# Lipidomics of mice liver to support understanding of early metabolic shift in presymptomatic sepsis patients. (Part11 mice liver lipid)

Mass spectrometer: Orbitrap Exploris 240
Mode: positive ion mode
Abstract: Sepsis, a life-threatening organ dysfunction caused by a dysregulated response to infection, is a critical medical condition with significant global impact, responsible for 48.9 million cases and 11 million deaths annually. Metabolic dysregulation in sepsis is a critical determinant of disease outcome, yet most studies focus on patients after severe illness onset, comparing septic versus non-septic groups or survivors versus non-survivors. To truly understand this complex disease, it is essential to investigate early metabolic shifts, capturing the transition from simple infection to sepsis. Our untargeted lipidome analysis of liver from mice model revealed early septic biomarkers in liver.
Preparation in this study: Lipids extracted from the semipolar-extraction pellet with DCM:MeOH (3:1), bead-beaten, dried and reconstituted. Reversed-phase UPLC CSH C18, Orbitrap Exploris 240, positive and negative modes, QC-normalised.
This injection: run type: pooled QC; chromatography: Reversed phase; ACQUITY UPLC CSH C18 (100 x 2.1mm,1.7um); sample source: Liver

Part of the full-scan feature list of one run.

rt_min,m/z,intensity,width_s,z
7.99,357.067,1.4e6,11,-
8.00,268.978,5.1e6,9,-
8.00,949.196,3.5e6,9,1
8.00,938.286,3.1e6,10,1
8.00,231.321,2.3e6,8,-
8.00,231.314,1.6e6,11,-
8.00,1220.199,1.6e6,6,-
8.00,836.221,1.5e6,14,-
8.00,270.975,1.5e6,7,-
8.00,227.452,1.4e6,8,-
8.01,203.086,4.8e6,10,-
8.01,654.125,3.8e6,8,-
8.01,308.026,3.7e6,7,-
8.01,833.225,3.3e6,9,-
8.01,225.043,3.3e6,8,-
8.01,231.072,3.0e6,9,-
8.01,909.246,2.2e6,8,1
8.01,231.571,2.2e6,8,-
8.01,925.461,2.1e6,11,-
8.01,976.280,1.9e6,7,-
8.01,341.018,1.8e6,6,-
8.01,227.448,1.7e6,12,-
8.01,231.564,1.6e6,10,-
8.01,415.037,1.5e6,10,-
8.01,223.064,1.5e6,9,-
8.01,1166.134,1.3e6,8,-
8.01,361.026,1.2e6,10,-
8.01,231.814,1.0e6,10,-
8.02,951.283,4.9e6,10,-
8.02,429.089,4.1e6,7,1
8.02,445.120,3.6e6,8,1
8.02,834.225,3.4e6,8,-
8.02,356.071,3.3e6,8,-
8.02,925.080,2.5e6,7,1
8.02,227.022,2.3e6,7,-
8.02,231.064,1.7e6,10,-
8.02,248.059,1.5e6,10,-
8.02,231.442,1.1e6,5,-
8.03,653.125,5.3e6,8,-
8.03,371.101,5.2e6,7,1
8.03,965.297,3.6e6,8,-
8.03,950.285,2.6e6,8,-
8.03,906.314,2.1e6,6,-
8.03,855.243,2.0e6,4,-
8.03,975.281,1.7e6,9,-
8.04,231.820,1.3e6,10,-
8.04,893.297,1.1e6,5,-
8.05,878.282,2.8e6,9,1
8.05,789.523,2.0e6,10,-
8.05,519.139,1.4e6,8,-
8.05,912.213,1.3e6,5,-
8.06,655.122,2.9e6,8,-
8.07,835.224,2.8e6,10,-
8.07,924.461,2.1e6,5,-
8.08,788.519,3.7e6,8,-
8.08,906.607,1.6e6,8,1
8.08,628.194,8.7e5,14,-
8.11,834.600,2.9e6,11,-
8.11,761.579,6.8e5,7,-
8.13,860.184,3.8e6,9,1
8.13,867.248,1.1e6,7,1
8.13,910.224,1.0e6,5,-
8.14,752.607,2.9e6,7,-
8.14,898.275,2.2e6,9,1
8.14,835.606,1.6e6,12,-
8.14,832.580,1.2e6,8,-
8.14,704.212,5.9e5,8,-
8.14,728.143,4.5e5,6,-
8.14,787.203,3.5e5,3,-
8.15,878.242,2.6e6,7,-
8.15,879.242,2.4e6,7,-
8.15,775.594,1.2e6,9,1
8.15,866.245,1.2e6,8,-
8.15,1482.053,1.2e6,7,1
8.16,745.153,2.6e6,6,1
8.16,730.541,1.2e6,8,1
8.16,862.184,1.1e6,8,-
8.16,859.232,8.8e5,6,1
8.16,800.474,7.9e5,9,-
8.16,837.212,6.6e5,7,1
8.16,846.541,3.8e5,7,-
8.16,413.802,3.4e5,8,-
8.17,897.276,4.0e6,10,-
8.17,818.607,2.5e6,8,1
8.17,830.566,1.0e6,10,-
8.17,833.585,7.8e5,6,-
8.17,754.474,7.7e5,8,-
8.17,735.496,7.3e5,7,-
8.17,1193.166,6.3e5,9,-
8.17,227.451,3.6e5,5,-
8.18,738.504,3.7e6,9,1
8.19,1164.137,2.8e6,9,1
8.19,1432.039,1.7e6,7,1
8.19,792.550,1.6e6,11,1
8.19,751.470,6.8e5,7,-
8.19,575.504,5.0e5,3,-
8.19,893.256,3.8e5,5,-
8.20,822.540,2.3e6,8,1
8.20,789.610,7.8e5,7,1
8.20,1192.167,7.1e5,9,-
8.20,760.486,6.7e5,5,-
8.20,874.555,5.2e5,7,-
8.20,801.478,5.1e5,8,-
8.20,770.030,4.1e5,6,-
8.21,1194.166,8.1e5,8,1
8.21,781.229,7.6e5,9,-
8.21,702.211,7.4e5,8,-
8.21,762.200,6.3e5,7,1
8.21,868.539,6.0e5,9,-
8.21,703.214,6.0e5,9,-
8.21,1208.184,3.6e5,7,-
8.23,1220.199,1.4e6,10,1
8.23,986.220,1.1e6,15,1
8.23,768.582,7.7e5,7,-
8.23,822.456,6.8e5,8,1
8.23,785.512,4.8e5,3,-
8.23,791.541,4.0e5,5,-
8.23,857.675,4.0e5,9,-
8.23,968.541,3.6e5,5,-
8.24,1104.171,2.1e6,10,-
8.24,803.248,4.1e5,6,-
8.25,748.528,4.6e6,8,1
8.25,1105.170,2.7e6,8,1
8.25,808.260,7.4e5,9,1
8.25,822.278,4.8e5,8,-
8.25,802.246,4.6e5,9,-
8.25,669.154,4.3e5,9,-
8.25,941.286,4.2e5,9,1
8.25,1132.199,3.7e5,10,1
8.25,1196.164,3.5e5,6,1
8.25,482.405,3.3e5,76,-
8.26,1161.235,5.4e5,10,1
8.26,758.221,4.0e5,12,-
8.27,818.278,2.3e6,10,1
8.27,797.162,1.2e6,7,1
8.28,781.187,1.0e6,8,1
8.28,554.176,4.0e5,76,-
8.29,985.236,5.3e5,14,-
8.29,1160.232,4.6e5,10,-
8.30,832.294,8.0e5,7,1
8.30,984.236,5.2e5,11,-
8.30,1014.248,4.0e5,11,1
8.31,728.266,7.4e5,8,1
8.31,966.284,7.4e5,4,1
8.32,546.486,5.8e5,9,-
8.32,506.493,5.6e5,9,1
8.32,918.608,4.0e5,8,-
8.33,524.504,8.0e5,8,1
8.34,968.265,6.6e5,8,1
8.34,792.592,6.4e5,14,1
8.36,940.229,7.8e5,9,-
8.36,941.229,7.7e5,8,1
8.38,1043.279,3.5e5,19,-
8.40,836.197,1.2e6,12,1
8.40,786.503,6.4e5,11,1
8.41,778.538,2.8e6,9,1
8.41,677.454,1.4e6,7,1
8.41,661.480,1.4e6,7,1
8.41,634.541,8.5e5,8,1
8.41,864.230,7.6e5,14,1
8.41,684.557,6.1e5,8,1
8.41,826.490,6.0e5,9,1
8.42,627.439,2.1e6,7,1
8.42,611.465,2.0e6,7,1
8.42,656.525,1.1e6,8,1
8.42,818.566,8.4e5,8,1
8.42,794.564,6.3e5,9,1
8.42,371.240,6.2e5,24,-
8.42,780.489,4.4e5,10,-
8.43,606.510,1.7e6,7,1
8.43,792.553,1.0e6,9,1
8.43,839.197,4.4e5,12,-
8.43,815.628,4.4e5,8,-
8.44,764.520,2.6e6,11,1
8.44,848.472,5.3e5,12,1
8.44,1484.070,3.5e5,7,1
8.45,703.215,3.5e5,5,-
8.48,283.206,5.0e5,13,-
8.48,702.215,4.7e5,5,-
8.50,745.260,3.5e5,30,-
8.51,774.544,8.8e5,11,1
8.51,1044.204,7.2e5,9,1
8.51,853.249,6.0e5,10,-
8.51,1063.216,3.6e5,13,-
8.51,612.535,3.3e5,9,1
8.54,596.169,2.7e6,8,1
8.54,822.601,9.7e5,13,1
8.55,1062.217,3.6e5,16,-
8.56,1064.213,3.3e5,14,-
8.63,982.185,4.3e6,9,1
8.63,768.590,3.5e6,11,1
8.65,996.200,1.6e6,10,1
8.65,961.102,3.6e5,8,1
8.66,766.538,3.8e6,15,1
8.66,1010.216,2.4e6,9,1
8.66,975.083,8.2e5,9,1
8.66,754.538,3.8e5,11,-
8.68,834.601,2.8e6,11,1
8.68,889.233,4.0e5,8,-
8.69,910.218,2.2e6,11,1
